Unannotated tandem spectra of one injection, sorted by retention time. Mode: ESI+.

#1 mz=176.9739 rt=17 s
84.957=8 86.005=10 90.951=58 91.056=100 95.012=9 100.948=8 108.959=13 113.967=17 119.055=42 132.965=18 148.943=9 149.960=13 152.996=9 153.955=9

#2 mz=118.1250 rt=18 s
84.961=6 90.092=5 94.946=7 99.123=8 100.116=66 118.125=100

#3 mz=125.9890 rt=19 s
78.992=7 84.961=100 102.972=54 120.984=28

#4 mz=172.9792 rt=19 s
74.955=28 84.962=100 90.907=18 91.966=16 97.969=12 102.974=12 113.964=26 118.947=27 123.945=16 128.948=23 129.023=12 131.973=20 136.954=29 146.965=45

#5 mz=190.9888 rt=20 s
74.955=15 80.944=19 84.963=33 100.970=14 105.074=19 105.966=14 118.906=14 121.967=100 122.015=17 123.973=18 128.956=16 133.064=16 157.008=18 164.970=14

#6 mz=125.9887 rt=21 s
84.963=100 102.975=16 120.987=5

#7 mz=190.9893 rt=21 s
84.963=48 90.949=15 105.044=8 105.072=13 105.965=18 108.965=8 118.940=9 119.950=12 121.969=100 123.967=14 131.964=11 134.978=13 136.953=8 146.964=16

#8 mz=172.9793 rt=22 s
74.957=54 84.962=100 90.906=50 91.958=53 97.973=40 102.972=63 113.965=38 114.973=52 118.943=33 119.952=56 128.951=38 131.975=38 136.957=77 146.961=54

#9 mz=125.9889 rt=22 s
81.036=6 84.962=100 102.951=5 102.973=31 120.985=27

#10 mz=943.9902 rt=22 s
144.071=14 188.955=12 228.087=9 365.922=9 516.220=8 558.941=7 584.062=7 637.149=9 666.132=9 689.212=8 799.103=10 802.620=9 922.547=7 943.993=100

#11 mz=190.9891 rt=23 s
79.001=16 84.963=100 88.972=17 97.068=12 98.954=17 115.986=12 119.000=16 121.969=65 123.965=28 128.954=14 131.966=13 134.979=12 136.963=12 162.975=16

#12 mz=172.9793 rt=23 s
84.963=100 91.957=23 102.973=27 105.935=17 113.954=11 114.972=20 118.946=30 125.964=11 126.929=27 128.953=34 131.977=14 136.952=30 138.990=16 154.962=16

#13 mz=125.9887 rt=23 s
84.963=100 92.062=6 102.973=19 120.983=19

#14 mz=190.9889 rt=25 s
84.948=12 84.962=32 90.948=30 102.972=15 105.963=31 107.956=13 119.951=11 121.968=100 123.970=23 128.899=15 128.954=23 136.957=22 142.965=11 156.911=12

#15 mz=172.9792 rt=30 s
74.954=15 84.963=100 90.907=26 100.951=10 102.951=9 102.972=25 107.956=15 120.981=16 122.024=13 125.990=12 126.989=9 130.967=12 146.965=14 150.975=11

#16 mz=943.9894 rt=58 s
313.926=12 387.874=14 389.911=12 440.778=11 477.689=15 487.780=14 525.408=12 542.710=12 556.416=17 615.799=10 734.486=11 878.906=14 940.976=14 943.984=100

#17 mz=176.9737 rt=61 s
78.999=22 84.963=25 90.951=100 91.058=24 95.013=16 97.017=15 102.936=16 108.960=13 109.958=12 113.965=15 114.971=14 115.981=11 125.962=18 153.959=19

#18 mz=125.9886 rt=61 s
84.059=6 84.962=100 97.011=5 102.973=20

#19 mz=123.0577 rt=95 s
78.036=7 80.052=72 96.046=42 123.058=100

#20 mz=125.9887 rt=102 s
84.962=100 89.967=5 99.006=5 102.973=27 120.983=14

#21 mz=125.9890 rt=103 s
84.962=100 102.972=29 107.931=4 114.974=5 120.983=15

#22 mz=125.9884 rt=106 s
84.044=4 84.963=100 102.973=18 120.981=12

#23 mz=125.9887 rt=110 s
84.963=100 97.032=11 102.974=43 118.943=5 120.966=6 120.983=5

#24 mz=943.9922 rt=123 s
170.939=11 184.029=15 331.896=18 340.912=15 464.813=15 554.572=13 597.702=13 658.702=14 692.669=10 715.717=11 742.031=12 801.276=12 805.671=9 943.994=100

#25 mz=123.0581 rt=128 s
78.035=23 80.052=100 95.064=4 96.045=13 98.956=6 99.006=4 100.940=7 106.019=6 117.005=6 123.056=69

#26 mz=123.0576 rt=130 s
80.053=36 80.089=3 96.049=14 97.052=4 98.968=9 123.058=100

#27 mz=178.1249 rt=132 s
90.951=8 91.057=100 92.058=9 119.051=34 178.125=56

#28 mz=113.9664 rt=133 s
90.949=100 91.950=8 100.944=25 108.016=11 108.960=15 113.969=18

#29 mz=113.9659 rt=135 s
90.950=100 100.946=49 108.013=11 108.961=52 113.965=11

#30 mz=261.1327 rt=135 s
79.055=14 103.043=16 107.055=17 115.056=15 131.910=12 132.910=14 136.090=12 143.030=16 153.054=14 161.014=12 174.134=12 195.040=13 207.056=12 261.134=100

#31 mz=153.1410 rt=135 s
84.086=7 88.955=6 92.903=5 96.058=9 96.084=7 102.940=5 106.068=5 124.099=7 125.110=18 126.053=7 153.140=100

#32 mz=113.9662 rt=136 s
90.950=100 100.945=17 102.939=7 108.962=86 113.964=9

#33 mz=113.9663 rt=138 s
90.950=100 92.951=6 100.943=7 108.962=48 113.968=7

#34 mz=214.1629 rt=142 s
75.028=17 76.990=13 79.023=40 95.009=22 106.055=10 111.041=14 113.019=24 129.051=100 131.090=16 145.045=22 153.096=10 177.089=10 191.152=14 197.107=20

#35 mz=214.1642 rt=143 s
77.009=29 79.025=100 83.091=14 88.971=20 93.041=15 95.021=14 97.036=20 113.020=16 126.924=15 129.049=76 145.043=17 169.108=15 191.154=21 195.129=13

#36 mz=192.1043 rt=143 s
79.023=18 81.072=10 87.025=11 105.965=34 107.073=20 120.085=10 133.085=13 137.059=11 144.949=18 149.089=16 150.093=57 163.031=13 181.079=23 192.104=100

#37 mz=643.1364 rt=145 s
156.016=10 156.079=14 311.082=9 333.065=100 334.070=12 385.050=6

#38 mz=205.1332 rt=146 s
95.018=9 96.943=8 146.078=14 150.083=10 163.122=9 165.122=12 171.013=9 178.123=33 205.134=100

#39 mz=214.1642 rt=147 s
75.028=9 79.024=100 80.028=29 81.036=10 95.018=12 107.091=9 123.119=11 127.097=10 129.049=12 145.043=9 155.128=11 168.998=18 191.146=20 209.166=14

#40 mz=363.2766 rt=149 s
95.087=5 121.016=21 123.002=4 137.010=21 139.008=6 139.027=6 153.005=30 155.021=32 156.996=5 171.016=100 172.017=8 173.018=7 183.147=4 251.150=6

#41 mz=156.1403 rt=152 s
74.941=39 77.047=13 85.946=12 90.951=100 92.049=10 92.950=15 95.010=16 99.120=17 108.962=13 115.968=18 116.973=15 127.975=18 133.977=11 152.993=12

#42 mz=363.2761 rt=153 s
75.029=7 121.015=16 122.996=5 137.012=20 153.006=19 155.021=38 156.021=6 157.000=19 171.016=100 172.017=9 172.997=4 173.015=7 251.153=8

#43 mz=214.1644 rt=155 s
75.029=7 79.024=100 80.024=20 81.003=8 81.075=8 93.039=10 95.019=17 97.035=9 97.049=8 99.066=7 107.052=8 111.048=8 117.077=8 191.144=10

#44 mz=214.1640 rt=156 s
75.028=14 77.007=24 77.045=13 79.024=100 85.049=9 90.907=6 93.039=6 95.019=21 97.033=6 99.065=12 115.058=5 117.074=12 145.103=5 170.989=4

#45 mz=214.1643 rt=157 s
75.028=9 77.008=15 79.023=100 81.003=5 95.019=15 99.067=7 113.032=4 117.076=6 131.089=12 135.084=4 155.130=5 173.141=9 191.150=9 214.164=5

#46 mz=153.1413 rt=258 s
102.951=17 109.056=13 110.072=16 125.106=14 135.098=15 148.931=7 153.143=100

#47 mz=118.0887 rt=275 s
75.936=5 76.934=11 85.009=8 92.949=8 94.946=100 112.955=12 118.088=29

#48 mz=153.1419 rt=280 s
96.086=11 110.915=5 125.111=29 131.975=12 153.142=100

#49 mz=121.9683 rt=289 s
79.056=11 80.933=22 81.043=15 91.967=8 98.952=30 108.019=15 121.969=100

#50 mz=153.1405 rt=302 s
83.932=10 96.085=8 153.140=100

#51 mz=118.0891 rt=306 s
76.936=37 85.009=15 94.947=52 100.114=11 111.969=15 118.088=100

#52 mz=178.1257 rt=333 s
91.058=100 92.061=13 119.049=33 126.967=19 136.092=10 149.110=15 153.934=5

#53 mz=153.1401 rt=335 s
96.086=23 111.092=9 111.912=12 118.970=13 153.139=100

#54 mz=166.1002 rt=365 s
83.064=33 84.047=8 91.057=4 107.062=14 124.089=100 139.057=4 142.969=6 166.102=5

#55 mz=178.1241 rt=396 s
91.057=100 108.058=9 108.960=7 119.052=42 135.936=11 149.082=7 151.079=10

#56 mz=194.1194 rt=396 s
95.052=12 105.046=5 107.051=44 135.046=100 194.115=35

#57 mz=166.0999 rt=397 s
82.064=4 83.065=27 84.047=5 107.064=9 123.100=5 124.060=6 124.090=100 125.078=5 166.099=13

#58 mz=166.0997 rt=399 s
83.064=16 107.063=12 120.077=4 124.091=100 125.089=4 166.099=11

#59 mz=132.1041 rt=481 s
80.941=13 86.099=20 89.007=10 98.952=4 121.968=100

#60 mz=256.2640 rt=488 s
85.065=14 88.078=36 95.063=14 96.083=14 102.094=12 103.118=30 110.073=5 129.073=12 130.069=11 147.092=18 153.049=16 186.102=12 256.267=100

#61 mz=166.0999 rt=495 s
83.063=13 124.089=100 125.092=11 166.100=11

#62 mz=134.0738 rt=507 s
77.039=9 79.056=8 80.943=11 95.052=33 105.048=49 109.952=10 121.088=7 122.964=12 123.968=100 134.072=58

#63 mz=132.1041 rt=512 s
86.101=41 90.940=7 97.010=8 98.951=9 121.969=100

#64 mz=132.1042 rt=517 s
86.098=9 97.014=6 98.953=11 105.050=6 107.015=5 121.968=100 123.967=15 132.107=4

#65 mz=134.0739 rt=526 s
79.056=32 105.048=17 106.070=11 110.960=7 123.966=76 134.074=100

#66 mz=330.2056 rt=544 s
83.062=15 124.090=100 125.076=8 136.079=8 148.089=9 165.115=8 190.101=8 192.079=12 206.142=9 207.128=17 229.140=7 231.127=9 251.157=10 258.124=11

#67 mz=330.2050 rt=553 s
83.062=69 107.063=15 124.090=100 125.073=9 125.093=7 148.090=40 149.108=4 165.115=70 166.098=5 189.103=6 207.125=29 230.140=20 248.156=4

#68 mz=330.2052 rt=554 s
83.063=50 107.064=11 124.089=100 131.062=7 148.089=43 149.092=7 165.116=48 166.104=8 166.113=8 189.114=8 207.126=32 230.143=15

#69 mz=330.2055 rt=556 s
83.063=50 107.064=25 124.089=100 125.087=7 148.090=52 149.064=5 165.117=62 166.107=10 189.116=13 190.099=5 207.128=27 208.132=8 230.144=25 231.122=7

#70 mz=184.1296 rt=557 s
83.061=5 84.046=100 84.083=4 85.047=4 116.972=16 117.979=8 124.090=13 125.073=35 126.974=4 132.961=5 163.106=4 166.098=5

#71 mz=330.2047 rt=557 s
80.052=5 83.063=68 107.064=21 124.089=100 125.074=10 148.089=62 149.091=6 165.114=35 189.115=6 207.126=27 214.880=4 230.143=22

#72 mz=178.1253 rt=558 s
91.057=100 92.059=12 93.049=13 112.914=8 119.048=38 120.053=13 121.077=6 125.093=19 133.077=12 133.958=12 147.096=11 163.037=7 178.124=16

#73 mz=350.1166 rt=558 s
121.969=46 145.967=27 146.963=15 148.088=97 186.996=18 188.994=29 215.865=14 228.024=45 229.014=48 230.022=14 230.141=18 231.011=17 268.062=100 270.064=45

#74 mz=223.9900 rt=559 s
84.047=22 96.939=40 102.959=19 107.065=23 114.952=16 116.975=39 124.092=18 125.072=23 132.962=100 133.960=24 155.977=62 177.963=17 182.961=19 200.975=18

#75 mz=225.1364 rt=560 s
84.046=8 93.958=5 102.960=6 114.952=24 116.976=100 117.981=28 120.955=5 124.091=29 125.073=36 132.962=35 149.963=7 155.977=11 161.972=13 225.136=7

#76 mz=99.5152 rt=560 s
74.940=12 76.935=15 78.001=21 85.004=20 87.007=16 88.007=70 90.949=16 92.939=11 95.992=21 96.013=72 97.011=100

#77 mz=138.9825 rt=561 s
96.897=5 103.951=8 108.070=10 114.955=37 115.947=17 115.967=82 116.974=100 117.960=13 123.096=5 125.963=22 126.968=26 127.977=11 133.973=15

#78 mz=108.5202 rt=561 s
84.005=48 86.011=23 86.075=14 86.971=10 87.006=97 90.949=18 92.952=16 93.011=10 95.015=32 96.013=100 97.014=20 104.019=11 106.018=28 106.962=14

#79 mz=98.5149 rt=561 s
84.004=22 85.005=18 87.007=95 89.004=24 90.951=67 91.950=17 92.998=17 93.012=37 96.013=53 97.014=100

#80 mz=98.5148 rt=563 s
75.000=7 84.005=11 86.008=6 87.007=52 87.121=4 88.006=10 90.949=13 91.952=5 93.010=10 95.016=8 96.012=100 97.012=25

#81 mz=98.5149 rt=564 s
80.932=5 81.942=4 84.006=8 85.001=6 86.866=6 87.007=87 90.951=48 93.009=4 96.012=100 97.012=18

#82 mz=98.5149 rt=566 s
78.005=11 83.985=4 84.006=7 86.009=4 87.007=57 89.951=4 90.950=60 94.011=4 95.013=7 96.012=100 97.010=11

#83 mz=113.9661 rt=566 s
90.950=100 91.003=4 100.946=13 108.961=36

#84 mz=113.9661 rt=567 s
90.950=100 100.946=15 108.961=40

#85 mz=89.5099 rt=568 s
77.999=13 84.005=24 85.103=7 86.015=17 87.008=100 88.007=10

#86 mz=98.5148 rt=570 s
78.001=9 84.006=13 87.007=69 88.957=5 90.950=56 95.019=5 96.012=100 97.010=5

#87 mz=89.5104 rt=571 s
75.000=14 79.944=6 86.008=12 87.005=100

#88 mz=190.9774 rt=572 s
84.948=12 90.906=13 90.951=13 121.968=100 122.970=26 123.965=43 127.961=11 140.951=20 144.950=14 144.984=29 150.945=17 151.088=11 168.948=12 176.109=12

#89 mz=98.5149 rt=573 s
78.005=8 87.007=69 90.950=63 95.015=10 96.012=100

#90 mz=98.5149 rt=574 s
74.955=4 84.006=7 84.880=4 86.010=4 87.007=100 88.954=6 90.950=60 95.020=4 96.011=96

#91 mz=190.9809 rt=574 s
88.954=8 90.907=11 105.961=8 108.949=9 121.969=100 123.971=14 133.979=9 134.955=8 144.989=9 149.949=10 150.937=8 152.065=10 158.977=10 172.955=12

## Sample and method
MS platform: maXis
Run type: blank
Dataset: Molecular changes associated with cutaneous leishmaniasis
